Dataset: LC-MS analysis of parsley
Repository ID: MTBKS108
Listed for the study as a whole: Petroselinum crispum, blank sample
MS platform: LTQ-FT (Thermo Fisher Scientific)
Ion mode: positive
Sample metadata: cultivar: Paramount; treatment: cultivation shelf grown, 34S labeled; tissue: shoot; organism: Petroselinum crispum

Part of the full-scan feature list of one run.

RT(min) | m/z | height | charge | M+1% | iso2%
71.45 | 481.134 | 5.1e4 | - | - | -
71.45 | 1120.612 | 5.0e4 | - | - | -
71.45 | 702.465 | 4.2e4 | - | - | -
71.50 | 364.557 | 1.4e5 | 2 | 39 | -
71.50 | 174.031 | 7.7e4 | - | - | -
71.50 | 843.094 | 7.5e4 | - | - | -
71.50 | 614.738 | 7.1e4 | - | - | -
71.50 | 959.677 | 6.1e4 | - | - | -
71.50 | 385.069 | 5.9e4 | - | - | -
71.50 | 297.563 | 4.9e4 | - | - | -
71.50 | 563.834 | 3.9e4 | - | - | -
71.50 | 216.041 | 2.6e4 | - | - | -
71.55 | 562.952 | 7.5e4 | - | - | -
71.55 | 519.212 | 6.6e4 | - | - | -
71.55 | 560.324 | 6.2e4 | - | - | -
71.55 | 285.035 | 6.2e4 | - | - | -
71.55 | 561.196 | 5.8e4 | - | - | -
71.55 | 673.222 | 5.1e4 | - | - | -
71.55 | 747.089 | 4.7e4 | - | - | -
71.55 | 1105.752 | 4.2e4 | - | - | -
71.55 | 671.968 | 4.1e4 | - | - | -
71.60 | 730.284 | 9.4e4 | 1 | 70 | -
71.60 | 962.252 | 6.3e4 | - | - | -
71.65 | 699.354 | 1.8e5 | - | - | -
71.65 | 715.327 | 1.7e5 | 1 | 34 | -
71.65 | 704.332 | 8.1e4 | - | - | -
71.65 | 574.208 | 7.6e4 | - | - | -
71.65 | 474.170 | 7.5e4 | - | - | -
71.65 | 696.850 | 5.4e4 | - | - | -
71.77 | 962.233 | 4.0e4 | - | - | -
72.02 | 341.250 | 3.7e4 | - | - | -
72.02 | 279.093 | 3.4e4 | - | - | -
72.27 | 745.499 | 2.5e4 | - | - | -
72.30 | 418.221 | 3.6e4 | - | - | -
72.30 | 405.096 | 2.7e4 | - | - | -
72.34 | 209.081 | 3.3e4 | - | - | -
72.34 | 722.424 | 2.8e4 | - | - | -
72.34 | 301.070 | 2.1e4 | - | - | -
72.38 | 409.162 | 9.0e4 | 1 | 30 | -
72.38 | 795.334 | 7.6e4 | 1 | 40 | -
72.38 | 583.255 | 7.0e4 | 1 | 45 | -
72.38 | 267.123 | 5.3e4 | - | - | -
72.38 | 489.226 | 3.3e4 | - | - | -
72.44 | 432.237 | 6.8e4 | 1 | 28 | -
72.44 | 285.133 | 3.6e4 | - | - | -
72.51 | 745.509 | 2.0e4 | - | - | -
72.58 | 249.206 | 1.4e5 | 1 | 11 | -
72.63 | 271.188 | 8.8e4 | 1 | 18 | -
72.63 | 327.271 | 3.3e4 | - | - | -
72.81 | 506.263 | 7.8e4 | - | - | -
72.81 | 1026.487 | 6.2e4 | - | - | -
72.81 | 541.209 | 4.0e4 | - | - | -
72.81 | 540.200 | 3.6e4 | - | - | -
72.81 | 967.415 | 3.1e4 | - | - | -
72.81 | 652.159 | 3.0e4 | - | - | -
72.87 | 955.562 | 1.6e5 | 1 | 53 | -
72.87 | 1011.525 | 1.5e5 | 1 | 55 | -
72.87 | 307.226 | 9.0e4 | - | - | -
72.87 | 749.405 | 8.3e4 | - | - | -
72.87 | 233.190 | 5.8e4 | - | - | -
72.87 | 514.248 | 5.4e4 | - | - | -
72.97 | 739.365 | 1.0e5 | - | - | -
73.08 | 750.204 | 1.1e5 | - | - | -
73.08 | 519.213 | 1.1e5 | - | - | -
73.08 | 1120.625 | 9.7e4 | - | - | -
73.08 | 518.465 | 8.3e4 | - | - | -
73.08 | 1125.867 | 7.4e4 | - | - | -
73.14 | 562.073 | 1.2e5 | - | - | -
73.14 | 964.826 | 1.2e5 | - | - | -
73.14 | 650.678 | 1.1e5 | - | - | -
73.14 | 516.973 | 9.9e4 | - | - | -
73.14 | 839.175 | 6.9e4 | - | - | -
73.19 | 962.241 | 1.4e5 | - | - | -
73.19 | 562.952 | 1.3e5 | - | - | -
73.19 | 560.322 | 1.1e5 | - | - | -
73.19 | 677.023 | 9.7e4 | - | - | -
73.19 | 610.567 | 8.6e4 | - | - | -
73.19 | 673.222 | 8.3e4 | - | - | -
73.19 | 846.067 | 6.5e4 | - | - | -
73.25 | 517.719 | 1.7e5 | - | - | -
73.25 | 747.090 | 1.2e5 | - | - | -
73.25 | 612.648 | 1.1e5 | - | - | -
73.25 | 253.056 | 3.4e4 | - | - | -
73.42 | 702.469 | 3.5e4 | - | - | -
73.69 | 492.308 | 2.4e4 | - | - | -
73.92 | 517.352 | 6.2e4 | 1 | 31 | -
73.98 | 487.289 | 1.0e5 | 1 | 24 | -
73.98 | 325.237 | 5.5e4 | - | - | -
73.98 | 504.316 | 5.3e4 | - | - | -
73.98 | 509.272 | 3.2e4 | - | - | -
73.98 | 525.246 | 2.9e4 | - | - | -
74.13 | 387.181 | 2.8e4 | - | - | -
74.21 | 305.101 | 2.4e4 | - | - | -
74.21 | 652.159 | 2.2e4 | - | - | -
74.29 | 745.503 | 2.5e4 | - | - | -
74.49 | 327.271 | 4.2e4 | - | - | -
74.55 | 1086.553 | 3.1e4 | - | - | -
74.55 | 277.107 | 2.7e4 | - | - | -
74.55 | 301.070 | 2.1e4 | - | - | -
74.64 | 324.207 | 3.4e4 | - | - | -
74.72 | 198.185 | 2.6e4 | - | - | -
74.81 | 713.258 | 3.0e4 | - | - | -
75.08 | 750.696 | 1.9e5 | - | - | -
75.08 | 607.153 | 1.2e5 | 2 | 87 | -
75.08 | 233.044 | 3.4e4 | - | - | -
75.15 | 615.139 | 1.3e5 | - | - | -
75.15 | 343.266 | 4.1e4 | - | - | -
75.21 | 962.241 | 1.5e5 | - | - | -
75.21 | 560.325 | 8.0e4 | - | - | -
75.21 | 622.237 | 7.5e4 | - | - | -
75.27 | 517.718 | 1.8e5 | - | - | -
75.27 | 590.201 | 1.7e5 | - | - | -
75.27 | 964.824 | 1.7e5 | - | - | -
75.27 | 651.156 | 1.5e5 | - | - | -
75.27 | 673.099 | 1.4e5 | - | - | -
75.27 | 516.973 | 1.4e5 | - | - | -
75.27 | 561.194 | 1.3e5 | - | - | -
75.27 | 611.128 | 1.2e5 | - | - | -
75.27 | 750.208 | 1.2e5 | - | - | -
75.27 | 477.110 | 1.2e5 | - | - | -
75.27 | 675.751 | 1.1e5 | - | - | -
75.27 | 1124.115 | 1.0e5 | - | - | -
75.27 | 595.153 | 1.0e5 | - | - | -
75.27 | 673.221 | 1.0e5 | - | - | -
75.27 | 518.094 | 9.7e4 | - | - | -
75.27 | 563.833 | 8.5e4 | - | - | -
75.27 | 599.136 | 8.4e4 | - | - | -
75.27 | 480.491 | 6.4e4 | - | - | -
75.33 | 490.133 | 2.1e5 | 2 | 66 | -
75.33 | 599.638 | 2.0e5 | - | - | -
75.33 | 584.160 | 1.7e5 | 2 | 55 | -
75.33 | 469.620 | 1.7e5 | - | - | -
75.33 | 562.073 | 1.3e5 | - | - | -
75.33 | 747.088 | 1.1e5 | - | - | -
75.33 | 959.683 | 9.5e4 | - | - | -
75.33 | 286.083 | 8.3e4 | - | - | -
75.40 | 481.133 | 6.9e4 | - | - | -
75.40 | 607.338 | 5.8e4 | - | - | -
75.40 | 518.463 | 5.6e4 | - | - | -
75.46 | 813.231 | 1.6e5 | 2 | 112 | -
75.46 | 711.241 | 1.1e5 | - | - | -
75.46 | 678.172 | 1.0e5 | 2 | 88 | -
75.52 | 767.208 | 1.7e5 | 1 | 47 | -
75.52 | 751.235 | 1.6e5 | - | - | -
75.52 | 517.184 | 1.6e5 | 1 | 33 | -
75.52 | 660.394 | 6.2e4 | - | - | -
75.58 | 607.347 | 7.4e4 | - | - | -
75.77 | 449.252 | 4.3e4 | - | - | -
75.77 | 608.351 | 2.4e4 | - | - | -
75.84 | 217.049 | 2.8e4 | - | - | -
75.89 | 615.404 | 1.1e5 | 1 | 41 | -
75.89 | 355.284 | 5.9e4 | - | - | -
75.89 | 745.495 | 3.0e4 | - | - | -
75.94 | 661.378 | 1.8e5 | 1 | 34 | 9
75.94 | 717.344 | 9.3e4 | 1 | 36 | -
75.94 | 701.372 | 8.6e4 | 1 | 28 | -
75.94 | 517.337 | 7.6e4 | - | - | -
75.94 | 499.325 | 6.5e4 | - | - | -
75.94 | 625.358 | 3.6e4 | - | - | -
76.01 | 293.210 | 3.9e4 | - | - | -
76.07 | 402.357 | 1.3e5 | - | - | -
76.07 | 562.952 | 4.8e4 | - | - | -
76.12 | 614.320 | 7.6e4 | - | - | -
76.12 | 146.096 | 5.0e4 | - | - | -
76.12 | 677.022 | 3.7e4 | - | - | -
76.12 | 460.742 | 3.1e4 | - | - | -
76.12 | 563.834 | 2.6e4 | - | - | -
76.17 | 261.196 | 2.0e5 | 1 | 18 | -
76.17 | 439.331 | 1.3e5 | 1 | 33 | -
76.17 | 519.212 | 5.7e4 | - | - | -
76.17 | 612.646 | 4.3e4 | - | - | -
76.17 | 1124.105 | 3.4e4 | - | - | -
76.17 | 1127.636 | 3.3e4 | - | - | -
76.24 | 967.418 | 4.1e4 | - | - | -
76.24 | 959.670 | 4.0e4 | - | - | -
76.24 | 560.321 | 3.2e4 | - | - | -
76.24 | 163.123 | 2.6e4 | - | - | -
76.36 | 715.273 | 1.6e5 | 1 | 39 | -
76.36 | 591.224 | 4.3e4 | - | - | -
76.36 | 732.300 | 3.5e4 | - | - | -
76.70 | 614.739 | 2.2e4 | - | - | -
76.77 | 227.211 | 4.3e4 | - | - | -
76.77 | 327.008 | 3.0e4 | - | - | -
76.77 | 329.005 | 2.9e4 | - | - | -
76.91 | 325.241 | 2.6e4 | - | - | -
76.99 | 545.251 | 1.2e5 | 1 | 27 | -
76.99 | 529.277 | 1.1e5 | 1 | 35 | -
76.99 | 524.322 | 5.8e4 | - | - | -
76.99 | 511.135 | 4.7e4 | - | - | -
76.99 | 373.127 | 4.6e4 | - | - | -
76.99 | 495.162 | 4.4e4 | - | - | -
77.29 | 327.271 | 4.9e4 | - | - | -
77.46 | 679.389 | 1.0e5 | - | - | -
77.46 | 545.384 | 7.7e4 | - | - | -
77.46 | 696.417 | 5.3e4 | - | - | -
77.46 | 750.205 | 3.0e4 | - | - | -
77.46 | 517.334 | 2.2e4 | - | - | -
77.52 | 489.309 | 2.1e5 | 1 | 27 | -
77.52 | 471.295 | 1.8e5 | 1 | 26 | -
77.52 | 506.332 | 1.4e5 | 1 | 30 | -
